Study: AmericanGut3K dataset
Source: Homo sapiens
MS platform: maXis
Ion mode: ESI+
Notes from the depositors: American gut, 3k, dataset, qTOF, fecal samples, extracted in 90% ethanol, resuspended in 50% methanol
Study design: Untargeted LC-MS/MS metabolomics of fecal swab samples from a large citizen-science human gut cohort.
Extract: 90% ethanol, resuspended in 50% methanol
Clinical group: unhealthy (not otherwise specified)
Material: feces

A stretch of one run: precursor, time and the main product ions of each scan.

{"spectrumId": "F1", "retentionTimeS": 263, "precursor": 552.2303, "mz": [134.107, 149.141, 159.116, 163.152, 169.027, 222.121, 233.088, 246.094, 251.098, 285.250, 288.183, 324.168, 395.223, 396.226, 397.269, 413.043, 413.234, 414.233, 415.241, 431.247, 432.245, 437.311, 493.189, 494.203, 511.203, 512.200, 513.211, 518.533, 529.213, 529.658, 530.220, 531.219, 547.228, 549.237, 549.304, 550.382], "intensity": [76, 61, 101, 67, 76, 72, 86, 97, 63, 61, 76, 61, 474, 240, 70, 67, 445, 97, 76, 297, 173, 63, 405, 99, 400, 188, 89, 84, 999, 63, 405, 166, 164, 74, 65, 63]}

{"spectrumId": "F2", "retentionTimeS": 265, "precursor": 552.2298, "mz": [102.020, 135.116, 137.094, 144.072, 147.029, 175.078, 201.058, 249.119, 289.093, 304.157, 305.158, 306.113, 311.148, 313.210, 338.172, 343.024, 371.195, 375.121, 395.226, 396.227, 397.225, 413.238, 414.245, 415.241, 431.245, 442.231, 465.075, 493.189, 494.201, 511.203, 512.140, 513.209, 529.214, 530.218, 547.230, 549.299], "intensity": [81, 48, 52, 58, 64, 48, 64, 62, 60, 58, 50, 54, 52, 64, 54, 50, 60, 54, 403, 95, 62, 658, 110, 50, 201, 52, 50, 211, 128, 362, 54, 60, 999, 217, 228, 70]}

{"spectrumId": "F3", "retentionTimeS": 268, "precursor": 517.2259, "mz": [139.111, 142.938, 144.941, 146.103, 151.144, 159.082, 160.951, 161.025, 201.126, 220.133, 227.077, 254.143, 263.096, 288.170, 291.048, 313.148, 314.098, 330.050, 357.278, 363.155, 382.220, 397.274, 403.213, 419.287, 421.202, 432.988, 457.262, 461.017, 474.965, 479.013, 485.499, 493.312, 498.296, 503.315, 515.302, 517.222], "intensity": [86, 999, 65, 65, 55, 59, 59, 77, 65, 77, 92, 92, 83, 105, 62, 59, 80, 86, 62, 83, 80, 228, 92, 62, 74, 89, 68, 65, 77, 96, 77, 139, 74, 59, 71, 993]}

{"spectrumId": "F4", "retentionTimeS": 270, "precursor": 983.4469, "mz": [123.122, 142.937, 218.112, 305.141, 319.190, 354.889, 377.143, 385.012, 395.231, 396.230, 397.268, 398.273, 413.235, 432.241, 445.162, 492.847, 493.188, 494.273, 511.208, 517.219, 529.218, 542.995, 547.236, 566.895, 575.171, 787.510, 863.047, 870.556, 885.327, 885.479, 886.467, 886.506, 887.411, 887.478, 888.402, 971.532], "intensity": [92, 193, 92, 85, 101, 95, 85, 85, 351, 104, 999, 196, 212, 149, 85, 85, 123, 89, 316, 155, 401, 89, 95, 85, 111, 95, 82, 104, 82, 465, 253, 243, 89, 95, 82, 82]}

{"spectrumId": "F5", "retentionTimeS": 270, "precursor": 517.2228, "mz": [81.070, 87.041, 99.985, 109.063, 129.100, 142.938, 160.957, 184.108, 209.090, 220.132, 239.175, 251.051, 254.138, 261.108, 280.960, 291.138, 297.218, 335.062, 339.277, 397.271, 407.131, 418.264, 419.252, 429.284, 457.201, 459.201, 469.313, 473.383, 477.069, 479.284, 480.169, 506.112, 515.303, 517.219], "intensity": [72, 72, 56, 49, 82, 999, 61, 56, 58, 56, 63, 51, 79, 61, 44, 91, 51, 61, 54, 96, 40, 44, 47, 40, 93, 61, 44, 40, 56, 40, 49, 37, 42, 486]}

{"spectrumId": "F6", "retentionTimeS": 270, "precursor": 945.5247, "mz": [121.102, 123.120, 131.090, 189.159, 215.180, 243.958, 255.108, 261.180, 263.207, 339.267, 357.220, 357.281, 358.281, 359.292, 375.260, 375.293, 376.303, 377.295, 413.204, 473.274, 474.904, 484.154, 500.704, 630.855, 729.947, 745.159, 749.569, 750.569, 767.571, 768.583, 785.528, 786.613, 847.522, 848.541, 865.558, 866.552], "intensity": [45, 48, 39, 65, 75, 42, 38, 41, 36, 152, 38, 999, 495, 69, 38, 298, 50, 36, 47, 80, 39, 38, 50, 42, 57, 42, 72, 51, 41, 42, 44, 50, 102, 50, 51, 48]}

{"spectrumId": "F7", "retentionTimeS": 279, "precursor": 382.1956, "mz": [93.068, 95.085, 121.106, 145.098, 162.075, 179.144, 180.905, 184.113, 234.846, 237.123, 254.156, 261.129, 296.891, 304.106, 321.167, 321.206, 322.181, 341.234, 343.139, 344.160, 345.248, 359.018, 360.887, 365.320, 366.329, 380.168, 380.302, 382.195], "intensity": [300, 200, 689, 220, 300, 190, 190, 230, 200, 260, 240, 200, 320, 200, 599, 250, 240, 250, 270, 240, 210, 270, 310, 320, 230, 500, 290, 999]}

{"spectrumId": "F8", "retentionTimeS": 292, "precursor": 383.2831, "mz": [147.116, 161.136, 171.138, 172.140, 173.141, 365.255, 366.251, 381.190], "intensity": [28, 34, 999, 121, 30, 111, 30, 37]}

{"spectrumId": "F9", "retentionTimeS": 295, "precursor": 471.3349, "mz": [89.060, 171.138, 172.142, 177.112, 453.309, 454.310, 471.335], "intensity": [49, 999, 83, 27, 131, 50, 28]}

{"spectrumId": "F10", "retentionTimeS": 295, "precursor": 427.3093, "mz": [133.089, 171.138, 172.142, 177.110, 259.031, 409.282, 410.293], "intensity": [28, 999, 99, 35, 24, 218, 43]}

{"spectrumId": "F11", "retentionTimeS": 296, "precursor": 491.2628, "mz": [95.083, 169.110, 171.137, 177.131, 193.007, 194.131, 195.104, 222.006, 233.159, 273.011, 277.092, 332.051, 350.018, 355.271, 386.893, 393.218, 395.245, 397.245, 424.762, 445.253, 448.860, 449.116, 459.131, 465.912, 466.950, 469.081, 489.264, 491.261], "intensity": [54, 62, 59, 62, 62, 85, 75, 98, 62, 49, 51, 64, 51, 46, 46, 44, 57, 44, 46, 108, 59, 46, 46, 51, 59, 41, 376, 999]}

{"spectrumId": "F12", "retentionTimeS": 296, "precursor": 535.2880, "mz": [123.085, 127.109, 135.115, 162.146, 164.036, 173.065, 179.016, 203.016, 221.023, 229.033, 229.856, 275.167, 277.184, 286.926, 293.203, 298.116, 336.102, 340.277, 349.054, 355.220, 357.252, 364.185, 373.199, 381.131, 396.324, 439.273, 441.217, 471.154, 475.294, 487.075, 497.282, 515.099, 515.701, 532.280, 533.296, 535.285], "intensity": [43, 56, 73, 110, 112, 71, 52, 43, 45, 43, 50, 52, 43, 52, 43, 60, 60, 58, 43, 43, 52, 52, 52, 50, 52, 164, 54, 67, 52, 50, 54, 65, 45, 54, 196, 999]}

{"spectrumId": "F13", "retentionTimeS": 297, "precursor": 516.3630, "mz": [89.060, 133.085, 171.138, 172.140, 303.220, 497.332, 498.337, 514.359], "intensity": [43, 50, 999, 96, 33, 161, 42, 186]}

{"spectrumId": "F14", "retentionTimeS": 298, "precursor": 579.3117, "mz": [133.091, 135.119, 136.921, 139.015, 143.036, 159.084, 159.993, 169.024, 237.077, 251.058, 287.112, 304.244, 337.112, 344.843, 374.923, 387.250, 395.226, 396.185, 409.141, 416.287, 446.188, 483.294, 490.987, 501.312, 519.294, 529.293, 536.056, 537.290, 540.300, 543.184, 546.115, 563.319, 574.267, 577.147, 577.316, 579.313], "intensity": [50, 45, 50, 49, 50, 61, 41, 50, 31, 50, 38, 32, 38, 31, 56, 43, 63, 34, 40, 41, 40, 79, 32, 36, 32, 32, 40, 38, 75, 31, 50, 41, 49, 50, 151, 999]}

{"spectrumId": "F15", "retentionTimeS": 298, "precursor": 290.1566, "mz": [118.090, 130.048, 145.011, 171.138, 189.041, 202.113, 202.212, 203.985, 207.058, 218.080, 225.064, 227.099, 233.074, 260.094, 277.101, 281.112, 290.155], "intensity": [88, 100, 64, 249, 137, 94, 79, 91, 52, 61, 82, 200, 146, 76, 64, 121, 999]}

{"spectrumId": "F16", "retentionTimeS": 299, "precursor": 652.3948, "mz": [507.280, 652.396], "intensity": [26, 999]}

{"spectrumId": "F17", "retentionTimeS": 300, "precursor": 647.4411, "mz": [89.059, 127.112, 133.086, 171.138, 172.141, 177.110, 629.411, 630.416, 647.441], "intensity": [125, 21, 61, 999, 118, 21, 126, 46, 218]}

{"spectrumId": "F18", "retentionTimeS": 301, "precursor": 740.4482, "mz": [171.132, 595.331, 736.499, 740.448], "intensity": [21, 65, 17, 999]}

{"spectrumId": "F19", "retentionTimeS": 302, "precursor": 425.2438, "mz": [79.059, 87.044, 89.058, 115.959, 127.110, 133.085, 152.064, 171.136, 172.139, 174.072, 189.044, 203.141, 221.141, 225.004, 239.126, 273.177, 289.004, 290.168, 291.219, 302.105, 316.938, 353.204, 359.075, 366.985, 370.121, 371.278, 373.095, 377.219, 378.205, 380.314, 382.333, 393.162, 414.253, 422.737, 423.201, 425.245], "intensity": [75, 157, 180, 48, 46, 157, 115, 494, 57, 67, 42, 52, 48, 52, 69, 77, 46, 42, 38, 59, 48, 46, 42, 61, 40, 69, 44, 40, 69, 126, 69, 46, 42, 86, 71, 999]}

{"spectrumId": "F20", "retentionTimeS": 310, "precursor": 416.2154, "mz": [107.085, 119.085, 120.089, 135.080, 136.084, 416.221], "intensity": [23, 999, 131, 153, 21, 31]}

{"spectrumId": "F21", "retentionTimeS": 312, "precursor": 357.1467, "mz": [99.048, 144.105, 147.112, 157.103, 163.092, 177.131, 183.176, 197.156, 202.123, 207.120, 246.057, 287.224, 297.174, 314.187, 317.212, 319.250, 332.306, 334.025, 335.095, 341.249, 354.923, 354.963, 355.257, 357.146], "intensity": [93, 41, 71, 80, 55, 61, 57, 61, 52, 55, 61, 57, 48, 41, 43, 46, 41, 77, 57, 55, 57, 36, 178, 999]}

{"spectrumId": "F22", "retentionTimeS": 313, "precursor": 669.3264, "mz": [131.069, 153.028, 228.235, 257.049, 295.125, 337.157, 343.125, 357.149, 357.278, 357.815, 358.146, 359.153, 369.140, 404.016, 437.197, 438.184, 455.356, 490.237, 500.055, 541.328, 547.279, 569.241, 569.396, 573.828, 600.692, 622.019, 622.153, 645.263, 646.739, 651.355, 667.409, 667.469, 669.320], "intensity": [92, 54, 51, 78, 63, 262, 83, 999, 104, 81, 128, 149, 66, 48, 137, 48, 98, 66, 69, 60, 48, 57, 60, 57, 131, 60, 92, 63, 60, 54, 86, 57, 146]}

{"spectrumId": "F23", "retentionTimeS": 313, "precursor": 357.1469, "mz": [129.068, 159.004, 185.134, 187.076, 209.133, 217.109, 243.141, 255.090, 255.162, 271.101, 274.148, 287.078, 338.253, 355.130, 355.213, 357.148], "intensity": [51, 74, 48, 53, 41, 56, 58, 89, 58, 76, 84, 96, 51, 51, 53, 999]}

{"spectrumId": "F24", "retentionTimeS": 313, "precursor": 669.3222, "mz": [121.089, 129.068, 133.098, 137.129, 171.012, 195.121, 218.107, 254.877, 301.144, 335.179, 337.203, 344.141, 353.175, 354.993, 356.260, 357.105, 357.145, 358.088, 358.147, 359.109, 359.165, 371.167, 381.259, 387.172, 391.125, 395.062, 406.289, 430.232, 437.200, 440.314, 579.734, 605.012, 610.069, 626.170, 665.367, 669.313], "intensity": [72, 50, 83, 58, 58, 74, 96, 55, 61, 72, 61, 83, 52, 50, 66, 69, 999, 72, 193, 55, 66, 88, 52, 61, 61, 52, 66, 83, 66, 63, 107, 52, 52, 52, 83, 160]}

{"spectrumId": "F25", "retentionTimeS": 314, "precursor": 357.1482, "mz": [123.115, 131.088, 135.116, 147.118, 169.105, 172.955, 202.893, 293.068, 297.195, 321.231, 339.225, 355.245, 357.148], "intensity": [68, 96, 142, 68, 52, 57, 68, 47, 52, 85, 55, 142, 999]}

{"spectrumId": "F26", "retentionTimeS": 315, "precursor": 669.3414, "mz": [117.081, 141.067, 155.100, 185.921, 215.024, 225.045, 250.084, 310.794, 323.255, 335.167, 345.136, 351.149, 353.147, 357.087, 357.148, 358.156, 359.167, 360.707, 369.197, 373.112, 376.159, 411.193, 461.199, 469.018, 470.191, 487.271, 523.076, 529.312, 540.212, 571.589, 622.052, 631.290, 638.904, 666.320, 667.031], "intensity": [58, 53, 69, 67, 47, 42, 55, 51, 47, 100, 53, 71, 73, 40, 999, 229, 73, 42, 42, 62, 58, 55, 38, 42, 62, 36, 40, 42, 49, 40, 42, 58, 53, 82, 75]}

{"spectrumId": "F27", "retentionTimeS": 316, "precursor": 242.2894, "mz": [85.101, 122.872, 123.094, 123.114, 202.226], "intensity": [999, 431, 363, 545, 522]}

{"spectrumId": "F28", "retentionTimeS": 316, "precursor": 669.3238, "mz": [89.060, 142.950, 171.137, 199.045, 215.131, 235.796, 240.843, 251.083, 289.169, 320.113, 336.170, 337.168, 341.245, 343.915, 353.220, 357.145, 357.204, 358.147, 359.152, 362.803, 375.080, 385.175, 398.173, 411.965, 429.149, 429.737, 439.082, 490.244, 528.016, 569.362, 570.679, 572.340, 575.111, 579.394, 667.235, 667.325], "intensity": [65, 53, 86, 53, 62, 65, 53, 53, 83, 56, 74, 56, 103, 53, 53, 999, 80, 307, 248, 65, 68, 98, 53, 62, 56, 56, 56, 56, 53, 53, 68, 77, 62, 71, 59, 77]}

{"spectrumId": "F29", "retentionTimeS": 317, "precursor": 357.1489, "mz": [79.055, 143.082, 159.088, 161.133, 171.103, 175.151, 181.072, 216.179, 239.022, 254.805, 314.190, 315.171, 341.253, 355.193, 355.245, 357.147], "intensity": [68, 76, 99, 63, 89, 76, 57, 70, 78, 52, 44, 47, 57, 70, 123, 999]}

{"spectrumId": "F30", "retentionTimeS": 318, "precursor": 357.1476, "mz": [95.085, 123.118, 133.069, 150.138, 158.101, 159.115, 162.139, 163.070, 163.149, 167.105, 171.086, 173.135, 189.125, 193.128, 199.150, 201.166, 215.168, 235.171, 258.114, 261.003, 275.202, 276.206, 279.071, 310.848, 316.176, 321.269, 328.687, 339.248, 355.240, 357.146], "intensity": [69, 81, 60, 126, 66, 57, 63, 87, 84, 135, 72, 156, 66, 90, 75, 81, 57, 60, 75, 63, 150, 108, 63, 48, 69, 78, 93, 114, 63, 999]}

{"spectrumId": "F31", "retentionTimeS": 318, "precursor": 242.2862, "mz": [81.071, 123.119, 197.006, 205.197, 215.077, 242.285], "intensity": [59, 55, 46, 77, 72, 999]}

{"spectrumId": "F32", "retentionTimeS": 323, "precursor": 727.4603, "mz": [123.118, 159.117, 170.096, 209.132, 209.172, 227.111, 232.141, 315.237, 346.212, 357.279, 358.277, 383.235, 409.165, 409.203, 412.230, 413.269, 415.282, 416.248, 416.288, 425.232, 433.265, 433.304, 456.060, 536.686, 544.291, 564.244, 570.643, 572.825, 595.709, 605.281, 621.017, 654.241, 661.312, 703.294, 724.423, 725.418], "intensity": [47, 49, 53, 49, 58, 49, 51, 51, 58, 80, 67, 49, 67, 69, 54, 402, 999, 105, 375, 87, 96, 54, 62, 54, 49, 54, 51, 49, 58, 58, 63, 49, 54, 69, 176, 53]}

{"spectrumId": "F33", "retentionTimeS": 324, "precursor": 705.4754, "mz": [133.969, 147.115, 177.109, 201.165, 215.127, 215.186, 221.149, 225.169, 226.174, 227.149, 241.206, 243.219, 293.204, 329.180, 337.031, 337.259, 345.201, 355.264, 357.153, 357.280, 358.279, 359.275, 369.137, 371.162, 373.270, 374.283, 387.158, 393.687, 413.275, 423.233, 431.146, 623.126, 665.249, 690.427, 702.528, 703.448], "intensity": [53, 89, 55, 63, 59, 51, 61, 51, 72, 91, 120, 61, 61, 55, 59, 137, 80, 308, 78, 999, 354, 61, 55, 74, 245, 105, 139, 118, 59, 53, 51, 55, 51, 72, 55, 84]}

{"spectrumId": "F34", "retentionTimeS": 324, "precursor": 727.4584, "mz": [159.116, 185.130, 192.007, 225.161, 233.217, 267.094, 321.199, 323.255, 332.211, 357.152, 372.155, 399.980, 411.213, 413.268, 414.272, 415.149, 415.243, 415.281, 416.291, 417.279, 418.710, 423.172, 433.288, 485.241, 490.009, 584.778, 605.283, 615.881, 667.302, 668.302, 686.750, 703.324, 718.351, 723.419, 724.412, 725.341], "intensity": [70, 67, 70, 135, 107, 77, 67, 98, 64, 98, 95, 107, 74, 542, 331, 83, 95, 999, 172, 116, 67, 67, 116, 67, 70, 67, 107, 89, 165, 86, 86, 123, 83, 120, 95, 224]}

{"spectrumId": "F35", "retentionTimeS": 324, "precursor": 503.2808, "mz": [130.018, 131.083, 193.066, 199.145, 201.123, 277.006, 290.993, 293.036, 402.176, 418.148, 420.188, 435.158, 440.153, 447.263, 459.132, 463.325, 464.174, 479.068, 481.123, 481.218, 489.875, 501.108, 501.302, 503.283], "intensity": [44, 48, 35, 55, 33, 40, 46, 61, 37, 33, 55, 72, 109, 48, 29, 42, 53, 39, 31, 52, 42, 39, 48, 999]}

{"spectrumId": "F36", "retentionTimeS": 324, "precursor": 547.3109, "mz": [93.071, 136.927, 147.118, 179.106, 199.128, 202.161, 217.104, 240.983, 305.217, 321.245, 337.110, 359.205, 412.108, 413.282, 427.792, 437.132, 471.225, 478.189, 483.133, 489.101, 493.966, 495.172, 508.155, 513.231, 521.137, 523.157, 524.311, 527.281, 528.464, 529.345, 537.185, 540.110, 544.567, 545.326], "intensity": [545, 681, 568, 613, 386, 545, 636, 500, 613, 999, 817, 568, 454, 954, 885, 681, 658, 522, 613, 704, 545, 477, 795, 386, 454, 409, 795, 500, 409, 522, 431, 749, 568, 704]}

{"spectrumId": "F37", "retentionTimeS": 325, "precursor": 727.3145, "mz": [117.074, 209.184, 225.162, 226.168, 269.216, 284.091, 319.225, 357.148, 357.272, 360.991, 362.219, 367.195, 371.135, 373.169, 379.121, 398.191, 413.270, 415.282, 416.290, 471.272, 472.170, 483.107, 496.771, 607.269, 607.308, 608.284, 615.981, 648.305, 653.379, 655.629, 666.289, 667.321, 703.293, 711.521, 724.400, 727.319], "intensity": [68, 112, 68, 100, 82, 71, 71, 153, 76, 73, 68, 103, 68, 100, 76, 68, 256, 250, 153, 68, 71, 68, 85, 150, 71, 85, 85, 88, 94, 109, 76, 185, 97, 79, 100, 999]}

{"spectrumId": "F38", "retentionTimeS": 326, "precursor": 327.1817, "mz": [91.053, 96.087, 98.987, 125.093, 131.087, 132.088, 145.103, 159.014, 177.114, 185.014, 199.045, 227.859, 266.202, 267.153, 278.217, 279.229, 312.248, 312.991], "intensity": [274, 354, 999, 354, 451, 483, 338, 419, 500, 516, 370, 354, 370, 354, 290, 354, 451, 258]}

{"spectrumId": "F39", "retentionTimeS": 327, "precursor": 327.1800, "mz": [86.101, 87.045, 95.088, 97.067, 97.108, 111.963, 112.088, 119.089, 151.075, 158.997, 167.077, 181.045, 195.178, 209.065, 211.132, 223.895, 234.105, 279.148, 286.971, 309.065, 310.196, 327.178], "intensity": [45, 62, 65, 36, 62, 71, 80, 51, 47, 47, 54, 38, 38, 76, 47, 51, 85, 49, 38, 71, 38, 999]}

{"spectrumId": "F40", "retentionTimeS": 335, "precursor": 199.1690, "mz": [83.088, 85.100, 88.076, 95.076, 110.974, 128.953, 199.171], "intensity": [52, 128, 180, 47, 50, 54, 999]}
